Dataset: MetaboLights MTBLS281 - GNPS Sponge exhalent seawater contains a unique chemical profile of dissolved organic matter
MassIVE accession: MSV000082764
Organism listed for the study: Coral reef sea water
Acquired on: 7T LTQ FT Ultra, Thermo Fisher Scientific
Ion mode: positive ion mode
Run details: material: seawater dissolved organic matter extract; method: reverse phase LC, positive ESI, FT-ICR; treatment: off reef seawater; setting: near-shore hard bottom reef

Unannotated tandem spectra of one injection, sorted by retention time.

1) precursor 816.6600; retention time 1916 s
372.3665 -- 229
396.2373 -- 161
431.0682 -- 227
480.0520 -- 203
485.1795 -- 161
499.0751 -- 202
528.5025 -- 179
532.0964 -- 271
535.1720 -- 165
555.3046 -- 356
562.3542 -- 171
626.3457 -- 213
628.2350 -- 153
690.6141 -- 353
698.8955 -- 240
702.0730 -- 193
718.3958 -- 339
719.3561 -- 391
726.4061 -- 193
728.1445 -- 200
748.8201 -- 477
758.3123 -- 1000
770.1226 -- 389
774.4296 -- 514
775.3159 -- 295
776.8154 -- 235
779.6500 -- 227
798.6291 -- 207

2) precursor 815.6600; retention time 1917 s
394.2192 -- 115
440.1880 -- 284
441.1434 -- 135
453.0033 -- 193
479.3901 -- 133
502.3167 -- 179
505.2297 -- 118
519.2495 -- 119
531.5760 -- 144
585.0287 -- 213
608.4103 -- 127
611.0544 -- 225
619.2682 -- 150
676.0632 -- 117
679.7822 -- 137
687.2055 -- 281
689.4262 -- 137
711.3578 -- 118
712.7723 -- 145
725.3527 -- 188
746.7123 -- 212
756.3583 -- 188
757.4183 -- 1000
773.2286 -- 632
777.3334 -- 123
779.2784 -- 233
797.3804 -- 475
799.2541 -- 144

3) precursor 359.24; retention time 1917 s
176.0303 -- 112
216.1678 -- 102
217.1237 -- 131
223.0584 -- 97
231.1982 -- 94
243.2400 -- 121
255.2103 -- 124
272.2727 -- 118
276.0535 -- 92
285.2943 -- 142
287.2978 -- 131
288.2399 -- 171
290.3635 -- 109
299.1381 -- 101
300.0812 -- 327
313.2058 -- 196
314.2054 -- 191
315.2232 -- 213
316.2193 -- 271
317.1170 -- 226
323.1482 -- 93
327.2058 -- 148
331.2006 -- 254
332.0761 -- 135
341.1912 -- 1000
342.2052 -- 605
343.2616 -- 112
344.8666 -- 100

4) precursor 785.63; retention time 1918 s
223.2472 -- 219
351.3239 -- 385
362.1998 -- 148
401.4105 -- 244
432.3387 -- 196
443.4340 -- 233
459.2459 -- 301
478.4820 -- 167
489.1493 -- 312
489.6501 -- 147
497.2635 -- 180
498.8857 -- 197
565.4786 -- 192
585.3419 -- 149
629.4182 -- 254
640.2034 -- 228
649.6638 -- 157
672.6134 -- 155
683.2532 -- 330
705.4011 -- 252
717.4403 -- 403
725.4354 -- 170
728.3281 -- 209
739.0467 -- 546
739.8947 -- 148
743.5988 -- 926
757.9565 -- 191
767.4683 -- 1000

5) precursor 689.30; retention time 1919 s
209.1255 -- 431
240.0946 -- 310
365.2494 -- 359
374.7215 -- 353
384.2202 -- 308
394.4471 -- 310
418.1577 -- 348
440.0830 -- 322
483.5093 -- 446
497.0580 -- 669
498.4643 -- 341
560.2112 -- 372
569.0267 -- 448
573.3884 -- 347
585.3359 -- 328
621.4501 -- 958
624.4647 -- 354
631.1494 -- 718
641.1430 -- 513
642.8328 -- 793
643.8839 -- 432
645.1584 -- 480
645.8061 -- 546
653.2423 -- 913
658.3660 -- 370
659.4157 -- 397
660.3539 -- 476
671.3109 -- 1000

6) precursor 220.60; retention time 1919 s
121.0036 -- 69
123.1034 -- 63
133.9441 -- 69
136.8862 -- 55
147.0680 -- 65
150.0322 -- 164
152.1296 -- 55
161.0757 -- 78
162.0049 -- 130
162.9794 -- 166
164.0834 -- 147
165.0108 -- 69
174.0678 -- 104
175.0896 -- 134
176.1093 -- 268
176.9817 -- 189
178.0540 -- 262
178.9531 -- 312
188.1767 -- 59
190.0348 -- 53
191.0650 -- 137
192.1393 -- 201
193.0129 -- 241
202.0849 -- 639
203.1195 -- 1000
204.0893 -- 486
205.1227 -- 119
211.9664 -- 67

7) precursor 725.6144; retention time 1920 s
248.0917 -- 259
258.1833 -- 159
367.0925 -- 398
414.1703 -- 183
421.3176 -- 142
431.3505 -- 233
432.0524 -- 1000
446.4408 -- 170
517.1020 -- 164
520.3489 -- 173
528.1428 -- 216
532.2531 -- 180
538.1800 -- 367
545.1498 -- 141
556.3138 -- 233
566.3256 -- 165
581.4091 -- 431
598.3245 -- 351
630.2292 -- 132
638.6949 -- 259
645.5723 -- 169
666.5844 -- 220
679.8452 -- 682
682.1953 -- 289
684.0472 -- 214
698.5682 -- 221
708.3824 -- 421
710.4558 -- 147

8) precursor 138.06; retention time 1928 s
55.9850 -- 77
70.9867 -- 53
83.0315 -- 45
94.0070 -- 44
94.9122 -- 267
96.0351 -- 1000
96.9974 -- 271
97.8977 -- 48
110.0887 -- 306
111.0153 -- 250
120.0613 -- 123
120.8985 -- 123

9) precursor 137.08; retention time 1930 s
94.8881 -- 1000
109.9629 -- 103
119.9405 -- 139

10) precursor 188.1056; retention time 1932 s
110.0290 -- 55
122.1442 -- 57
131.9928 -- 45
134.1042 -- 70
146.0465 -- 158
147.0234 -- 1000
148.0992 -- 94
159.9515 -- 31
161.0229 -- 212
169.9954 -- 72
172.9697 -- 135

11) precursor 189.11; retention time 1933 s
92.9191 -- 43
106.9209 -- 81
119.0164 -- 66
133.0377 -- 222
134.1630 -- 87
146.9621 -- 269
148.0680 -- 1000
160.1127 -- 32
161.1079 -- 483
162.1234 -- 149
170.9757 -- 257
172.0467 -- 52
174.1515 -- 114

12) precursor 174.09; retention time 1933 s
117.8898 -- 31
131.9378 -- 46
133.0988 -- 1000
146.0329 -- 31
147.1691 -- 39
159.0591 -- 59

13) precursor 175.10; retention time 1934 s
93.0642 -- 94
107.1003 -- 227
119.1124 -- 212
119.9958 -- 58
133.0116 -- 255
134.0792 -- 1000
134.9920 -- 276
146.9713 -- 397
148.0024 -- 477
157.0842 -- 166
157.9605 -- 260
160.0446 -- 65

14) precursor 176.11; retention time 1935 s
81.9406 -- 1000
94.9462 -- 49
95.9890 -- 58
108.0195 -- 53
120.0205 -- 39
134.1406 -- 105
134.9493 -- 707
136.0965 -- 81
148.1282 -- 79
149.0464 -- 165
157.9563 -- 34
159.0050 -- 69
161.0278 -- 262

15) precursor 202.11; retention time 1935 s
160.0578 -- 43
160.9657 -- 1000
162.1270 -- 100
174.1888 -- 88
175.0200 -- 85
179.1187 -- 37
184.1458 -- 47
187.1665 -- 40

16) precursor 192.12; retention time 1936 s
109.9702 -- 1000
112.0016 -- 58
119.0057 -- 67
124.0052 -- 109
136.0032 -- 49
150.1084 -- 164
150.9803 -- 415
151.9941 -- 107
163.9320 -- 138
165.1939 -- 227
173.9043 -- 84
175.1567 -- 254
177.0792 -- 44

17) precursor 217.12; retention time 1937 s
84.8769 -- 45
109.9088 -- 44
111.1396 -- 36
133.0577 -- 234
136.0477 -- 62
136.9961 -- 55
145.0332 -- 31
147.0656 -- 84
156.9687 -- 36
158.1003 -- 140
162.0274 -- 32
171.0318 -- 66
173.0011 -- 193
174.9665 -- 1000
175.9639 -- 866
177.1984 -- 243
187.1998 -- 41
188.0090 -- 86
189.1266 -- 312
190.0720 -- 313
199.1429 -- 418
200.2044 -- 272
208.0351 -- 32

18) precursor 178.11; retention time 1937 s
83.9933 -- 68
95.9575 -- 62
109.1005 -- 46
110.0090 -- 142
111.0291 -- 34
121.9128 -- 189
131.8664 -- 50
134.1456 -- 40
136.0683 -- 738
137.0103 -- 1000
137.9201 -- 217
150.0064 -- 297
151.1046 -- 320
159.9836 -- 40
161.0412 -- 502
163.0212 -- 120

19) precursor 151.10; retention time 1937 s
95.0574 -- 94
97.8617 -- 32
105.0040 -- 36
108.8878 -- 146
109.8929 -- 1000
111.0396 -- 569
123.0157 -- 175
123.9048 -- 209
133.1219 -- 106
134.0874 -- 297

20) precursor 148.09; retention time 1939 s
105.9784 -- 90
106.9268 -- 1000
107.9135 -- 56
119.9551 -- 47
120.9830 -- 418
131.0608 -- 110
132.9190 -- 36

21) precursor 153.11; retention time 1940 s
70.0033 -- 50
80.9539 -- 43
94.9149 -- 68
97.1306 -- 126
108.9805 -- 40
109.9847 -- 210
111.1128 -- 609
112.0013 -- 1000
124.0072 -- 357
125.0728 -- 147
125.9456 -- 355
135.0109 -- 349
135.9353 -- 297

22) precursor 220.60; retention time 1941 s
95.9186 -- 159
121.1504 -- 173
123.0117 -- 150
124.9778 -- 177
130.9960 -- 138
137.1215 -- 305
149.1662 -- 503
150.9764 -- 594
152.0606 -- 147
158.1783 -- 129
161.0125 -- 192
162.0977 -- 120
164.0794 -- 226
165.0445 -- 475
171.9507 -- 121
173.9585 -- 182
174.9086 -- 591
176.9577 -- 343
178.1823 -- 729
179.1561 -- 969
180.0638 -- 507
185.0258 -- 131
189.1184 -- 170
193.0509 -- 1000
202.1211 -- 576
202.9162 -- 838
204.2521 -- 261
205.1020 -- 327

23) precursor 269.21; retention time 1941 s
95.0330 -- 38
97.0310 -- 56
170.9159 -- 51
173.0191 -- 119
194.9012 -- 31
199.2534 -- 36
209.2175 -- 64
209.9034 -- 70
211.9608 -- 147
213.0978 -- 1000
223.0629 -- 201
225.2396 -- 87
227.1941 -- 176
229.0703 -- 37
241.2230 -- 338
251.2206 -- 250
252.0045 -- 57
254.2579 -- 59

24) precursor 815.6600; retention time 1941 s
412.1164 -- 226
413.2325 -- 985
725.2872 -- 391
773.6680 -- 1000

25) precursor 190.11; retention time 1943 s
83.9457 -- 36
95.0541 -- 41
95.8781 -- 34
107.1178 -- 59
108.9628 -- 80
111.0010 -- 41
112.0360 -- 65
121.0367 -- 35
122.0542 -- 223
130.0445 -- 44
133.9259 -- 71
135.0331 -- 75
136.1545 -- 60
143.9414 -- 175
146.0218 -- 127
146.9641 -- 38
148.1351 -- 387
149.0728 -- 942
150.0085 -- 490
161.2019 -- 57
162.1064 -- 421
163.0296 -- 1000
167.1573 -- 127
172.0750 -- 276
173.0217 -- 768
175.1176 -- 126

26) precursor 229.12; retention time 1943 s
101.9920 -- 91
102.8684 -- 89
121.0304 -- 97
135.9934 -- 124
145.9636 -- 80
147.0119 -- 260
155.0522 -- 182
156.9817 -- 126
159.2045 -- 83
161.1998 -- 76
162.1688 -- 70
163.0837 -- 85
170.9892 -- 296
173.1045 -- 683
174.9786 -- 207
183.0642 -- 739
184.0293 -- 115
185.0813 -- 142
185.9255 -- 264
187.0751 -- 1000
188.1682 -- 667
189.0841 -- 763
199.8157 -- 175
202.0788 -- 568
211.1529 -- 887
212.1954 -- 238
214.1450 -- 171
218.9892 -- 116

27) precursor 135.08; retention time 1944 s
79.0548 -- 66
92.9593 -- 283
93.8680 -- 429
95.0502 -- 36
107.0245 -- 544
107.9379 -- 437
119.0696 -- 57
119.9345 -- 1000

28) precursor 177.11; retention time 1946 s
83.0002 -- 65
90.8660 -- 35
95.0027 -- 152
107.0850 -- 45
109.0565 -- 119
118.9868 -- 87
120.0467 -- 76
122.0559 -- 114
125.1393 -- 62
133.0838 -- 137
134.0762 -- 120
135.0265 -- 632
135.9275 -- 1000
137.0752 -- 508
149.1258 -- 554
150.1751 -- 302
158.9770 -- 344
160.0768 -- 312

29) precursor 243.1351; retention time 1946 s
111.0009 -- 50
134.0907 -- 103
135.9964 -- 61
136.8773 -- 37
155.1195 -- 33
159.0253 -- 56
159.8434 -- 108
161.0043 -- 108
169.2011 -- 83
173.2007 -- 260
174.8659 -- 69
175.9921 -- 120
183.0290 -- 56
184.0942 -- 83
187.1263 -- 136
197.2410 -- 138
198.0972 -- 140
199.1010 -- 165
199.9824 -- 165
201.0628 -- 269
202.0667 -- 258
203.1878 -- 140
214.9660 -- 1000
216.0288 -- 273
225.1679 -- 385

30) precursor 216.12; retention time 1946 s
97.0500 -- 38
107.0150 -- 68
109.9959 -- 169
129.1171 -- 30
135.0924 -- 96
142.0453 -- 39
144.1662 -- 167
145.0741 -- 264
149.8493 -- 115
158.0770 -- 201
161.9966 -- 103
162.9984 -- 113
172.0300 -- 35
173.0530 -- 210
174.1639 -- 855
175.2138 -- 1000
176.0707 -- 632
184.9481 -- 97
186.0435 -- 272
187.2326 -- 150
188.0504 -- 553
189.0999 -- 804
198.0525 -- 33
200.0186 -- 98
201.2135 -- 262
202.2007 -- 45

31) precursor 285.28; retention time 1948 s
97.0511 -- 128
101.0899 -- 122
117.0621 -- 96
128.9169 -- 174
131.0670 -- 182
162.8624 -- 79
171.1259 -- 69
175.1342 -- 163
176.0429 -- 284
181.0722 -- 110
210.8648 -- 478
215.1934 -- 265
217.2657 -- 114
222.2535 -- 138
225.1596 -- 331
226.2763 -- 155
229.2905 -- 67
230.7682 -- 106
241.2188 -- 257
242.2295 -- 187
243.2316 -- 389
244.2768 -- 187
246.1375 -- 142
249.2603 -- 103
257.2862 -- 1000
258.0835 -- 288
267.1391 -- 302
268.1173 -- 279

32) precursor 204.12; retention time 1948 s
95.0477 -- 39
110.0940 -- 86
121.0694 -- 117
125.0839 -- 38
131.9143 -- 38
136.0969 -- 117
138.0409 -- 39
144.9898 -- 70
145.9102 -- 60
146.9556 -- 120
148.1349 -- 157
160.0597 -- 47
161.1671 -- 87
161.9849 -- 291
163.1102 -- 1000
164.0386 -- 192
173.9448 -- 39
175.1253 -- 106
176.0025 -- 537
177.1573 -- 404
181.0850 -- 39
186.1986 -- 543
186.9794 -- 551
189.1073 -- 229

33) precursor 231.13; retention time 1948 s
122.0065 -- 126
130.8627 -- 57
133.0542 -- 47
147.0501 -- 49
148.0271 -- 34
148.9478 -- 160
150.1375 -- 52
152.8889 -- 42
160.1749 -- 74
161.1669 -- 63
163.9901 -- 181
171.1665 -- 129
173.1409 -- 209
175.1179 -- 246
185.1300 -- 662
188.1733 -- 100
189.0890 -- 1000
190.0347 -- 651
190.9794 -- 388
199.2508 -- 65
201.7950 -- 72
203.1574 -- 764
213.0116 -- 930
214.1403 -- 457
216.0539 -- 147

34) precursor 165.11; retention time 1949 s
55.9685 -- 91
82.9073 -- 74
84.0071 -- 55
92.0030 -- 39
92.9779 -- 40
98.0353 -- 40
108.9132 -- 122
110.1273 -- 98
119.0551 -- 122
121.1074 -- 49
122.1551 -- 188
123.1208 -- 344
124.1021 -- 474
124.9865 -- 121
132.9636 -- 128
136.9891 -- 1000
138.0313 -- 272
147.1317 -- 317
148.0562 -- 173

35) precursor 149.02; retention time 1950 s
66.8833 -- 100
93.0758 -- 241
93.9291 -- 53
105.0365 -- 55
107.0160 -- 432
108.0141 -- 803
109.1240 -- 94
120.9526 -- 950
122.0942 -- 1000
130.9061 -- 133
132.0364 -- 135
133.0723 -- 217
134.0979 -- 80

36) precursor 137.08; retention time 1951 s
68.0000 -- 30
94.9351 -- 1000
95.9204 -- 42
109.0356 -- 72
109.9384 -- 205
120.0295 -- 109

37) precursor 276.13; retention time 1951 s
111.9909 -- 122
122.1610 -- 93
124.0289 -- 66
125.0868 -- 60
135.9787 -- 121
150.1709 -- 61
151.1398 -- 130
169.1998 -- 75
170.1951 -- 87
188.0802 -- 243
194.0929 -- 100
206.2536 -- 284
207.1402 -- 59
208.0884 -- 71
219.8600 -- 307
222.9798 -- 90
229.9960 -- 70
231.1958 -- 236
232.1268 -- 496
234.9017 -- 74
240.0796 -- 266
245.1607 -- 115
247.0914 -- 307
248.2437 -- 307
249.1888 -- 351
258.1855 -- 1000
258.9749 -- 426
260.2534 -- 83

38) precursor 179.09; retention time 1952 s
111.0528 -- 86
120.9777 -- 74
122.9225 -- 61
124.1006 -- 46
135.8872 -- 213
137.0291 -- 1000
137.9265 -- 246
149.9355 -- 37
151.0229 -- 259
152.0191 -- 69
160.9910 -- 167
162.1543 -- 270

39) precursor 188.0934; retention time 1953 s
95.9521 -- 67
97.9617 -- 46
110.0686 -- 261
118.8669 -- 57
120.1549 -- 157
121.9821 -- 58
126.1545 -- 109
127.9555 -- 81
130.8438 -- 106
131.9904 -- 299
132.8662 -- 37
135.0064 -- 108
142.1423 -- 58
146.1037 -- 253
146.9138 -- 638
159.0565 -- 39
160.0794 -- 286
161.0057 -- 1000
170.1596 -- 275
171.1001 -- 345
171.9736 -- 139
173.2209 -- 192

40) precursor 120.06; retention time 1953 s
67.0780 -- 101
67.9353 -- 92
78.0397 -- 56
78.9217 -- 183
92.9058 -- 1000

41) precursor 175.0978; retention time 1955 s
92.9675 -- 51
94.9507 -- 40
107.0442 -- 272
119.1464 -- 73
130.9088 -- 40
132.0930 -- 42
133.0380 -- 321
133.9870 -- 1000
135.1111 -- 240
146.9548 -- 256
148.0649 -- 438
157.0240 -- 153
158.0793 -- 162
160.1377 -- 67

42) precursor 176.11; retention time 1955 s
81.9593 -- 963
95.0017 -- 117
95.8696 -- 37
106.9718 -- 37
108.0439 -- 112
110.9970 -- 53
118.9656 -- 60
120.0839 -- 134
122.0309 -- 60
130.1166 -- 45
132.0122 -- 70
134.0241 -- 296
134.9775 -- 1000
135.9536 -- 483
147.1291 -- 133
147.9989 -- 270
149.0987 -- 460
158.1246 -- 50
159.1428 -- 373
161.0548 -- 194

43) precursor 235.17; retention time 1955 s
80.9660 -- 31
83.0180 -- 35
151.1481 -- 44
179.0390 -- 1000
189.2200 -- 90
192.2056 -- 84
193.0766 -- 114
194.9082 -- 32
207.2237 -- 89
217.2024 -- 70

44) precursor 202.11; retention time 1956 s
93.1164 -- 30
117.9082 -- 33
118.9903 -- 87
120.1257 -- 44
134.0501 -- 117
147.0313 -- 32
148.0842 -- 60
155.8793 -- 32
159.1859 -- 143
160.0589 -- 298
160.9829 -- 956
162.0642 -- 1000
171.9893 -- 51
173.9783 -- 181
174.9979 -- 808
184.0630 -- 79
185.0571 -- 380
186.9539 -- 175

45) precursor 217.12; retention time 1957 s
110.0499 -- 51
128.0554 -- 31
131.1630 -- 51
132.9739 -- 110
135.0418 -- 44
157.0557 -- 74
157.9258 -- 74
159.9368 -- 45
161.0501 -- 121
170.9743 -- 131
173.1142 -- 53
175.0692 -- 1000
176.0478 -- 132
177.0647 -- 154
180.9689 -- 48
189.0602 -- 399
199.0475 -- 270
200.0817 -- 341
202.1488 -- 46

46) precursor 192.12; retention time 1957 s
109.0073 -- 111
109.9656 -- 1000
111.0505 -- 37
119.1273 -- 47
122.0614 -- 57
134.1206 -- 52
135.9782 -- 57
137.9496 -- 56
147.0920 -- 112
147.9415 -- 43
149.0237 -- 74
150.0616 -- 183
150.8611 -- 490
163.0923 -- 31
164.1217 -- 179
164.9576 -- 96
173.9447 -- 221
175.1241 -- 251
177.0815 -- 71

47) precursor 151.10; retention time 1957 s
55.9873 -- 31
81.0039 -- 34
83.8839 -- 84
94.9477 -- 170
107.0118 -- 70
108.0320 -- 42
108.9774 -- 764
109.9055 -- 1000
111.0444 -- 919
121.9016 -- 57
123.0722 -- 633
123.9508 -- 487
133.0829 -- 167
134.0558 -- 539

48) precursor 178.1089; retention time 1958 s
92.8735 -- 33
97.0260 -- 126
109.8832 -- 270
120.0867 -- 40
120.8846 -- 56
122.0280 -- 53
134.9590 -- 139
136.0064 -- 484
137.0326 -- 1000
137.9582 -- 129
148.9560 -- 36
149.9824 -- 589
151.1181 -- 43
153.0741 -- 56
160.1800 -- 61
160.8974 -- 384
162.9059 -- 108

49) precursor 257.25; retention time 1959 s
87.0332 -- 97
89.0149 -- 299
97.0626 -- 140
103.0287 -- 99
145.1157 -- 265
171.0511 -- 129
175.1044 -- 326
183.0548 -- 177
185.0188 -- 142
187.2147 -- 377
187.8663 -- 139
189.2042 -- 135
197.1392 -- 258
198.9161 -- 91
211.2097 -- 129
214.1422 -- 277
215.2629 -- 366
215.8951 -- 557
217.1944 -- 270
221.1029 -- 225
227.1378 -- 173
229.1291 -- 748
230.0830 -- 238
231.1824 -- 213
239.1173 -- 1000
240.0947 -- 665
241.1539 -- 221
243.2014 -- 104

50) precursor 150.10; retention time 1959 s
68.0050 -- 66
92.9874 -- 89
94.0013 -- 143
95.8612 -- 36
97.0634 -- 96
107.0482 -- 338
108.0166 -- 232
109.0317 -- 704
109.9900 -- 872
120.9454 -- 202
121.9811 -- 1000
127.1147 -- 40
131.9584 -- 184
133.0547 -- 643
133.9387 -- 53
135.0813 -- 188

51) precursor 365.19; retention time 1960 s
180.9766 -- 68
187.0526 -- 55
192.1667 -- 37
206.0310 -- 97
206.9948 -- 116
254.9116 -- 193
257.1853 -- 177
259.0877 -- 123
267.0086 -- 290
275.0833 -- 97
280.1182 -- 49
282.0833 -- 34
285.2727 -- 94
289.2805 -- 91
294.2711 -- 219
302.0496 -- 174
303.0487 -- 91
305.2723 -- 656
308.9840 -- 209
321.3658 -- 67
322.0385 -- 82
324.1753 -- 994
325.2059 -- 54
335.1075 -- 106
338.1271 -- 53
347.0464 -- 1000
348.1656 -- 467
351.3561 -- 81
